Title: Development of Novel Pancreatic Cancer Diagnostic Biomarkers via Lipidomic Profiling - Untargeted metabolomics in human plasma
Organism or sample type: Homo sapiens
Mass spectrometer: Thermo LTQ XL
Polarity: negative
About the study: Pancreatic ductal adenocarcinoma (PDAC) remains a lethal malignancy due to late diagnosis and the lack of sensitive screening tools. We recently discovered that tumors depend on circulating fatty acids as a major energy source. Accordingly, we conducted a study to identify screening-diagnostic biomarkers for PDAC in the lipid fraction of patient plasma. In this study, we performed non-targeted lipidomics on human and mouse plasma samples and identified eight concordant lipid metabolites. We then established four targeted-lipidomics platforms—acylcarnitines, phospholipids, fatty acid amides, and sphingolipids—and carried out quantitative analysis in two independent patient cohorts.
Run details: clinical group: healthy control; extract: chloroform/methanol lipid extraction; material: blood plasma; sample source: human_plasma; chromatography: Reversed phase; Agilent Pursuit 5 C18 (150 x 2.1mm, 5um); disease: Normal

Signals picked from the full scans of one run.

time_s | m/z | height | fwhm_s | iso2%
452 | 495.3 | 3.4e4 | 12 | -
452 | 381.4 | 5.0e4 | 5 | -
452 | 423.4 | 3.6e4 | 10 | -
452 | 271.2 | 3.3e4 | 6 | -
454 | 698.5 | 1.7e5 | 5 | -
454 | 344.0 | 5.6e4 | 12 | -
454 | 724.5 | 5.1e4 | 3 | -
454 | 409.4 | 3.9e4 | 11 | -
454 | 115.1 | 3.8e4 | 8 | -
454 | 299.3 | 3.8e4 | 6 | -
454 | 285.2 | 3.6e4 | 3 | -
454 | 145.7 | 3.1e4 | 12 | -
454 | 243.2 | 3.6e4 | 13 | -
454 | 229.2 | 3.1e4 | 4 | -
455 | 293.2 | 3.0e4 | 2 | -
458 | 816.6 | 1.9e4 | 5 | -
458 | 159.1 | 1.4e4 | 28 | -
458 | 215.2 | 1.1e4 | 17 | -
460 | 775.6 | 9.7e4 | 6 | -
463 | 778.6 | 1.5e4 | 5 | -
464 | 878.6 | 2.4e4 | 7 | -
466 | 131.1 | 8.5e3 | 8 | -
466 | 257.2 | 8.1e3 | 7 | -
466 | 243.2 | 7.9e3 | 14 | -
469 | 790.5 | 1.9e4 | 7 | -
470 | 748.5 | 1.1e4 | 4 | -
471 | 804.6 | 1.0e5 | 12 | 12
474 | 111.0 | 9.5e3 | 13 | -
480 | 854.6 | 6.4e4 | 9 | -
481 | 766.5 | 1.9e4 | 9 | -
483 | 113.0 | 5.0e4 | 14 | -
483 | 131.1 | 8.8e3 | 8 | -
485 | 138.0 | 7.3e3 | 5 | -
486 | 129.0 | 2.0e4 | 47 | -
491 | 742.5 | 1.9e4 | 9 | -
495 | 103.0 | 2.5e4 | 32 | -
496 | 830.6 | 1.1e5 | 21 | 14
496 | 251.1 | 1.3e4 | 38 | -
500 | 774.5 | 3.2e4 | 9 | -
500 | 187.1 | 2.9e4 | 7 | -
504 | 187.1 | 2.7e4 | 7 | -
504 | 243.2 | 1.7e4 | 42 | -
505 | 257.2 | 1.5e4 | 31 | -
505 | 201.1 | 2.3e4 | 34 | -
507 | 818.6 | 1.9e4 | 7 | -
509 | 750.5 | 6.5e4 | 9 | -
510 | 239.1 | 2.0e4 | 143 | -
512 | 103.0 | 2.7e4 | 14 | -
515 | 250.1 | 8.0e4 | 259 | -
515 | 856.6 | 6.7e4 | 15 | -
515 | 129.0 | 1.7e4 | 13 | -
519 | 138.0 | 2.6e4 | 22 | -
519 | 790.6 | 1.5e4 | 7 | -
520 | 159.1 | 2.6e4 | 49 | -
523 | 344.0 | 2.6e4 | 44 | -
523 | 726.5 | 4.1e4 | 7 | -
526 | 181.0 | 3.1e4 | 12 | -
526 | 215.2 | 1.8e4 | 32 | -
526 | 249.0 | 1.6e4 | 7 | -
527 | 113.0 | 3.0e5 | 14 | -
527 | 131.1 | 1.8e4 | 48 | -
529 | 159.0 | 2.3e4 | 49 | -
529 | 840.6 | 1.9e4 | 6 | -
534 | 803.6 | 1.2e5 | 11 | 13
537 | 829.6 | 5.3e4 | 23 | -
540 | 806.6 | 1.4e4 | 5 | -
543 | 91.0 | 3.3e4 | 33 | -
543 | 129.0 | 2.0e4 | 33 | -
543 | 111.0 | 2.0e4 | 33 | -
545 | 832.6 | 8.2e4 | 16 | -
548 | 115.1 | 1.0e4 | 5 | -
554 | 855.7 | 6.7e4 | 18 | -
556 | 638.6 | 4.0e4 | 10 | -
559 | 159.1 | 2.0e4 | 10 | -
559 | 639.6 | 1.5e4 | 6 | -
566 | 187.1 | 3.8e4 | 16 | -
566 | 130.0 | 2.5e4 | 10 | -
566 | 215.2 | 2.3e4 | 22 | -
566 | 139.0 | 1.6e4 | 9 | -
567 | 293.2 | 1.9e4 | 4 | -
567 | 257.2 | 1.9e4 | 10 | -
571 | 858.6 | 2.3e4 | 9 | -
571 | 243.2 | 2.0e4 | 14 | -
571 | 664.6 | 3.5e4 | 12 | -
575 | 690.6 | 3.8e4 | 12 | -
579 | 163.0 | 1.5e4 | 4 | -
579 | 817.6 | 5.5e4 | 12 | -
586 | 828.7 | 1.7e4 | 3 | -
593 | 844.7 | 2.5e4 | 24 | -
596 | 843.7 | 4.3e4 | 29 | -
602 | 187.1 | 3.8e4 | 17 | -
603 | 652.6 | 2.3e4 | 8 | -
607 | 249.0 | 7.4e4 | 31 | -
607 | 316.9 | 2.1e4 | 13 | -
608 | 113.0 | 5.4e5 | 60 | -
608 | 159.1 | 2.9e4 | 48 | -
608 | 215.2 | 2.4e4 | 35 | -
609 | 173.1 | 7.2e4 | 62 | -
609 | 187.1 | 4.1e4 | 5 | -
609 | 201.1 | 3.2e4 | 60 | -
